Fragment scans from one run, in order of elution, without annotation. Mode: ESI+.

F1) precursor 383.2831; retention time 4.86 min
strong (>30%): 171.1362
medium (5-30%): 172.1395 365.2529
weak (<5%): 89.0574 127.1137 133.0840 366.2536 383.2816

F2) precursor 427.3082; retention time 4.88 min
strong (>30%): 171.1359
medium (5-30%): 172.1395 409.2786
weak (<5%): 89.0574 133.0857 177.1087 410.2801 427.3072

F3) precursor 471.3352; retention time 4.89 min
strong (>30%): 171.1359
medium (5-30%): 172.1390 453.3043
weak (<5%): 89.0571 133.0837 173.1420 177.1103 454.3083 469.2024 471.3331

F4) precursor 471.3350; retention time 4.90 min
strong (>30%): 171.1360
medium (5-30%): 172.1397 453.3054
weak (<5%): 89.0575 133.0839 177.1098 303.2141 454.3064 455.3164 471.3349

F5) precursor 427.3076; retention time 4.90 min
strong (>30%): 171.1360
medium (5-30%): 172.1392 409.2794
weak (<5%): 89.0570 133.0836 173.1445 410.2827 411.2790 427.3083

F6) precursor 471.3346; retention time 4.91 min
strong (>30%): 171.1358
medium (5-30%): 172.1396 453.3044
weak (<5%): 89.0575 127.1087 133.0834 177.1100 454.3069 455.3104 471.3346

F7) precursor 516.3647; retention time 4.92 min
strong (>30%): 171.1360
medium (5-30%): 172.1395 497.3313 514.3580
weak (<5%): 89.0572 133.0834 177.1093 303.2144 498.3350 516.3618

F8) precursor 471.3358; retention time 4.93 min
strong (>30%): 171.1361
medium (5-30%): 172.1399 453.3062
weak (<5%): 89.0571 133.0832 177.1098 454.3109 471.3374

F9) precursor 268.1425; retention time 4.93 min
strong (>30%): 205.0919 268.1434
medium (5-30%): 112.9900 139.0491 163.0266 171.1342 207.0487 211.0448 233.0702 251.0774

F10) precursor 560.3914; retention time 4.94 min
strong (>30%): 171.1361 558.3849
medium (5-30%): 89.0574 133.0835 172.1397 541.3582 542.3616
weak (<5%): 177.1099 303.2166 560.3914

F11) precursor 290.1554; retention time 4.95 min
strong (>30%): 290.1556
medium (5-30%): 161.0640 171.1380 174.0712 189.0410 196.0762 227.1049 233.0702 251.0762 277.0934

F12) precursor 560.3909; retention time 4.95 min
strong (>30%): 171.1362 558.3850
medium (5-30%): 89.0576 133.0839 172.1397 541.3578 542.3616
weak (<5%): 177.1107 303.2156 560.3896

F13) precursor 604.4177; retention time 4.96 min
strong (>30%): 171.1362 602.4119
medium (5-30%): 89.0575 133.0837 172.1397 585.3839
weak (<5%): 177.1100 463.2536 586.3879 604.4178

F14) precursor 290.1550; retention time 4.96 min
strong (>30%): 290.1540
medium (5-30%): 161.0629 171.1360 189.0437 207.0494 227.1031 233.0699 251.0745
weak (<5%): 205.0844 277.0953

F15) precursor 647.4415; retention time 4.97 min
strong (>30%): 171.1362 647.4415
medium (5-30%): 89.0576 133.0838 172.1400 629.4121 630.4139
weak (<5%): 177.1106 215.1628 303.2138

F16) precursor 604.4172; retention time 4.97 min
strong (>30%): 171.1363 602.4112
medium (5-30%): 89.0575 133.0840 172.1399 585.3851
weak (<5%): 177.1104 303.2155 586.3893 604.4167

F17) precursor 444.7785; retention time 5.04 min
strong (>30%): 171.1363
medium (5-30%): 89.0571 127.1092 133.0837 172.1404
weak (<5%): 134.0869 166.0876 276.1567 429.1247 444.7831

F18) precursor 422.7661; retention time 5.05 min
strong (>30%): 171.1363
medium (5-30%): 89.0571 127.1120 133.0836 172.1396 177.1085
weak (<5%): 326.0926 361.1149 393.1422 411.1621

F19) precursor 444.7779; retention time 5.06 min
strong (>30%): 171.1356
medium (5-30%): 89.0564 133.0852 172.1380 177.1109
weak (<5%): 127.1135 144.0752 166.0883 273.1647 429.1199

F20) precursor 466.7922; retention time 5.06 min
strong (>30%): 171.1357
medium (5-30%): 89.0572 133.0841 172.1371 409.1545
weak (<5%): 127.1084 177.1093 188.1000 207.1284 407.1955

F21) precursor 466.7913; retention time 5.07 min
strong (>30%): 171.1359
medium (5-30%): 89.0576 127.1095 133.0858 172.1407 177.1105 458.2780
weak (<5%): 166.0886 391.1469 458.7851

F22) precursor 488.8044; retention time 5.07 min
strong (>30%): 171.1356
medium (5-30%): 89.0561 133.0825 165.0865 172.1421 273.1614 480.2858
weak (<5%): 173.9060 199.1358 371.2455

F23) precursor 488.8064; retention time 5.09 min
strong (>30%): 171.1369
medium (5-30%): 80.0526 89.0592 133.0809 172.1381 199.1288 215.1304 251.1584 480.7777
weak (<5%): 139.0477

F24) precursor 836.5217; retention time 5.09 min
strong (>30%): 171.1352 836.5198
medium (5-30%): 119.0837 131.0699 133.0846 219.1118 256.1653 309.2803 505.2889 833.5634

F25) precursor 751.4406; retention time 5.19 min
strong (>30%): 437.1926
medium (5-30%): 131.0838 140.0688 310.2841 337.2413 437.1151 438.1969 748.4907
weak (<5%): 547.7891 645.6343

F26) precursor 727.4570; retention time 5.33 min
strong (>30%): 357.2786 415.2808 416.2853 433.2852
medium (5-30%): 321.2494 323.2607 333.2591 335.1625 339.2467 725.3347

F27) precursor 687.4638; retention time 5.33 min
strong (>30%): 323.2566 357.2800 358.2786
medium (5-30%): 185.1578 229.1917 247.1653 322.2438 339.2650 684.3300 685.4865

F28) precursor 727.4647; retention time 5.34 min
strong (>30%): 415.2817 433.2933
medium (5-30%): 321.2454 323.2604 357.2760 358.2829 416.2830 434.2939 724.3259 725.3491

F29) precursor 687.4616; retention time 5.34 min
strong (>30%): 323.2538 357.1424 357.2793 358.2800 684.4876
medium (5-30%): 171.1358 183.1131 299.2296 537.2523 649.4609

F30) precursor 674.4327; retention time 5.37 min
strong (>30%): 171.1355 674.4377
medium (5-30%): 89.0559 121.0626 153.0896 172.1398 363.1657 671.3085 671.4045 672.4536

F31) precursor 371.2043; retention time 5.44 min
strong (>30%): 371.2029
weak (<5%): 79.0525 85.0272 94.0706 100.0356 123.0760 186.9676 225.1767 227.1881 355.2680

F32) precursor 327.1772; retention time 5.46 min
strong (>30%): 327.1755
medium (5-30%): 91.0552 109.0958 138.0330 159.0768 162.1311 189.1340 213.9543 286.0108 325.1830

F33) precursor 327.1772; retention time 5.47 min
strong (>30%): 91.0521 327.1776
medium (5-30%): 95.0843 119.0806 131.0825 133.0644 133.0809 207.1758 261.1238 325.1647

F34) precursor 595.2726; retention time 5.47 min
strong (>30%): 595.2745
medium (5-30%): 89.0582 171.1376 177.1131 215.1822 275.2000 357.2115 475.2325 535.2518 581.3975

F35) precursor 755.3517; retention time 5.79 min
strong (>30%): 753.3671 755.3539
medium (5-30%): 253.1884 453.2595 633.3271 693.3458 694.3438 695.3256 752.4424 753.4996

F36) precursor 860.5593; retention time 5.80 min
strong (>30%): 171.1361 215.1259 518.3200 860.5498
medium (5-30%): 133.0855 172.1372 197.1143 259.1548 385.1740 519.3206

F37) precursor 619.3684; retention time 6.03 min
strong (>30%): 619.3663
medium (5-30%): 199.1682 269.9356 292.9230 309.9485 393.9673 540.0065 558.0204 577.1296 616.4167

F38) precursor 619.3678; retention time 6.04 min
strong (>30%): 619.3666
medium (5-30%): 133.0812 311.9477 351.9584 393.9681 413.9757 540.0039 541.0078 558.0228 563.2963

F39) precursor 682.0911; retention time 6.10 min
strong (>30%): 89.0584 133.0835 177.1086 221.1362 247.2018 451.2308 679.4242 680.0998 680.4330 682.0826

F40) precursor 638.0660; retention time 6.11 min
strong (>30%): 89.0565 121.0632 133.0835 177.1109 247.2059 636.0719 636.3922 638.0585
medium (5-30%): 291.2289 635.4009

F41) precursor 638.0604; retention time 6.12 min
strong (>30%): 85.0983 89.0573 133.0834 177.1098 221.1367 247.2004 630.7328 636.0673 636.4077 638.0573

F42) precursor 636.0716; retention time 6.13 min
strong (>30%): 89.0572 121.0627 133.0822 177.1084 636.0702
medium (5-30%): 85.0989 221.1392 227.1994 247.2029 633.3793

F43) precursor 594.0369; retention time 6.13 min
strong (>30%): 89.0571 133.0834 177.1089 180.0997 301.1523
medium (5-30%): 227.1987 247.2039 291.2276 302.1531 303.1684

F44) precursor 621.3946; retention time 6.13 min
strong (>30%): 89.0572 121.0628 133.0838 177.1086
medium (5-30%): 85.0987 221.1367 227.1963 247.2031 291.2303 621.3944

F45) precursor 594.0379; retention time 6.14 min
strong (>30%): 89.0571 133.0830 177.1097 227.1971 301.1516 592.0468
medium (5-30%): 85.0985 221.1375 303.1674 592.3712

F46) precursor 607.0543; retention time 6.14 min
strong (>30%): 89.0572 121.0612 133.0835 177.1104 227.1983 247.2050
medium (5-30%): 85.0995 188.1006 451.2237 607.0588

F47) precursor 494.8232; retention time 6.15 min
strong (>30%): 227.1987
medium (5-30%): 89.0570 133.0825 228.2017
weak (<5%): 87.0426 177.1101 183.1735 333.1847 486.3184 486.8116

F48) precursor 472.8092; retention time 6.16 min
strong (>30%): 227.1988
medium (5-30%): 89.0569 133.0834 183.1715 228.2016
weak (<5%): 166.0884 175.0943 177.1104 221.1327 464.2943

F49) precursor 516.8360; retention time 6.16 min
strong (>30%): 227.1989
medium (5-30%): 89.0576 133.0838 177.1099 221.1348 228.2019 515.3231 516.8352
weak (<5%): 85.0991 508.3215

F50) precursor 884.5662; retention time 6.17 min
strong (>30%): 884.5657
medium (5-30%): 227.1984 228.2028
weak (<5%): 133.0834 683.3875 880.6128 881.5296 881.6168 882.0341 882.5339

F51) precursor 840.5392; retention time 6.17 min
strong (>30%): 840.5394
medium (5-30%): 227.1986
weak (<5%): 228.2029 229.2051 639.3534 836.5914 837.5053 837.5874 838.0031 838.5076

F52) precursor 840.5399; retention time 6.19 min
strong (>30%): 840.5402
medium (5-30%): 227.1994
weak (<5%): 228.2028 229.2052 639.3567 836.5901 837.5043 837.5876 838.0025

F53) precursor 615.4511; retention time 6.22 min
strong (>30%): 227.1988
medium (5-30%): 133.0835 228.2022 597.4207 598.4236 615.4504
weak (<5%): 89.0575 177.1102 359.2793 599.4282

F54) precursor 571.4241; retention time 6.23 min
strong (>30%): 227.1991
medium (5-30%): 228.2023 553.3945 571.4238
weak (<5%): 89.0575 133.0840 177.1102 229.2044 554.3984

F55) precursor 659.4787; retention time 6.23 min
strong (>30%): 227.1992
medium (5-30%): 89.0575 133.0839 228.2023 641.4478 659.4777
weak (<5%): 177.1106 229.2052 463.2488 642.4495

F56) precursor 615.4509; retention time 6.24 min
strong (>30%): 227.1992
medium (5-30%): 133.0838 228.2027 597.4220 615.4511
weak (<5%): 89.0576 177.1105 229.2048 553.3959 598.4254

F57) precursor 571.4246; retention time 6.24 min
strong (>30%): 227.1992
medium (5-30%): 228.2027 553.3950 571.4247
weak (<5%): 89.0576 133.0835 177.1098 229.2043 554.3993

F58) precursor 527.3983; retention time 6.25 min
strong (>30%): 227.1991
medium (5-30%): 228.2029 509.3680
weak (<5%): 89.0579 133.0840 177.1098 229.2058 510.3714 527.3986

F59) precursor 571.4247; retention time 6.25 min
strong (>30%): 227.1994
medium (5-30%): 228.2026 553.3951 554.3988 571.4254
weak (<5%): 89.0575 133.0844 177.1104 229.2060 555.4001

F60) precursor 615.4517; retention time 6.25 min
strong (>30%): 227.1994
medium (5-30%): 133.0840 228.2029 597.4224 615.4515
weak (<5%): 89.0577 177.1107 229.2056 598.4258

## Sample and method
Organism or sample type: Homo sapiens
Mass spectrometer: maXis impact HD
Study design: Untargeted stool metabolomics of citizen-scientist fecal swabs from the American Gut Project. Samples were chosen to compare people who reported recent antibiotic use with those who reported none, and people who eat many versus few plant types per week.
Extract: 90% ethanol-water
Material: stool (fecal swab)
Method: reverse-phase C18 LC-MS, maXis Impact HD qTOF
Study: American Gut Phase 1 - Metabolomics
Keywords: human, stool, fecal, metabolome
Accession: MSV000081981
